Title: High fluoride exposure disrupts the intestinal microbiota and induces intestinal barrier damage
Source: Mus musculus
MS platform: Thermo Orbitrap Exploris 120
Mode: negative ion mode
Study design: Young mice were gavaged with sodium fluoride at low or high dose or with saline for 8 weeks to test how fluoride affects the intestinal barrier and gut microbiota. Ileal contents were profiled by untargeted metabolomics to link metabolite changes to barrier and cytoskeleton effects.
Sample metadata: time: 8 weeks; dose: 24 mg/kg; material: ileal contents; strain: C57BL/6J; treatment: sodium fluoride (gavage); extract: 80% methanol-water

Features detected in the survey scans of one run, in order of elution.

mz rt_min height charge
397.186 3.51 1.4e6 1
365.181 3.51 1.1e6 1
440.251 3.51 1.0e6 1
228.124 3.51 6.2e5 -
239.059 3.51 4.3e5 -
679.261 3.51 4.3e5 1
381.075 3.52 2.9e6 1
87.009 3.52 1.7e6 -
215.002 3.52 5.1e5 -
404.191 3.52 3.6e6 1
708.127 3.52 1.4e6 1
370.068 3.52 4.4e5 -
580.224 3.52 4.2e5 -
447.154 3.53 1.4e6 1
911.227 3.53 6.3e5 1
402.005 3.53 5.8e5 -
517.100 3.53 5.5e5 1
473.166 3.53 4.6e5 -
478.098 3.53 1.8e6 1
877.217 3.53 1.7e6 1
253.050 3.53 1.3e6 1
415.102 3.53 8.2e5 1
581.129 3.53 6.6e5 1
541.264 3.53 5.8e5 1
628.112 3.53 5.1e5 -
357.213 3.53 4.4e5 -
605.244 3.54 1.9e6 1
215.536 3.54 6.5e5 2
505.133 3.54 5.0e5 -
337.150 3.54 4.9e5 -
609.145 3.54 3.0e6 1
250.072 3.54 2.6e6 1
399.165 3.54 1.6e6 1
429.082 3.54 1.5e6 1
281.139 3.54 1.2e6 1
483.096 3.54 1.1e6 1
203.092 3.54 6.4e5 -
241.119 3.55 2.5e6 1
158.082 3.55 4.2e5 -
279.090 3.55 1.5e6 -
459.092 3.55 1.2e6 1
371.134 3.55 7.2e5 -
216.087 3.55 5.1e5 -
172.098 3.56 2.2e6 1
301.140 3.56 7.3e5 -
481.090 3.56 7.2e5 1
277.155 3.56 6.3e5 1
533.129 3.56 1.1e6 1
365.080 3.56 8.0e5 1
247.064 3.56 4.5e5 -
664.294 3.56 4.5e5 2
246.098 3.57 6.4e5 -
366.119 3.57 3.1e6 1
157.050 3.57 1.3e6 1
230.139 3.57 6.6e5 -
363.108 3.58 7.4e5 1
482.229 3.58 3.6e6 1
472.200 3.58 2.3e6 1
435.140 3.58 1.4e6 1
403.160 3.58 9.0e5 -
499.220 3.58 8.4e5 1
371.097 3.59 3.9e6 1
129.055 3.59 2.6e6 1
305.106 3.59 8.6e5 1
486.256 3.59 6.7e5 1
356.182 3.59 6.1e5 -
497.075 3.59 5.7e5 1
267.090 3.59 4.6e5 -
471.186 3.59 4.2e5 -
525.034 3.60 7.1e5 1
603.228 3.60 6.6e5 1
459.129 3.60 3.7e6 1
401.181 3.60 2.3e6 1
307.139 3.60 2.3e6 1
365.196 3.60 6.6e5 1
206.082 3.60 6.2e5 -
323.080 3.60 6.0e5 -
744.383 3.60 5.1e5 1
522.125 3.60 4.4e5 1
495.104 3.61 1.3e6 1
421.183 3.61 8.9e5 1
243.123 3.61 6.5e5 1
381.075 3.61 3.3e6 1
466.234 3.61 2.2e6 1
247.118 3.61 1.0e6 -
213.963 3.61 7.8e5 -
593.150 3.61 6.4e5 1
663.155 3.61 7.9e5 1
277.155 3.61 6.3e5 1
316.166 3.61 4.2e5 -
565.119 3.62 1.8e6 1
662.321 3.62 1.3e6 1
403.154 3.62 1.2e6 1
449.202 3.62 7.6e5 1
391.208 3.62 4.7e5 1
361.095 3.62 1.5e6 -
473.108 3.63 3.5e6 1
535.181 3.63 4.7e5 1
367.012 3.63 4.5e5 -
517.098 3.63 4.4e5 1
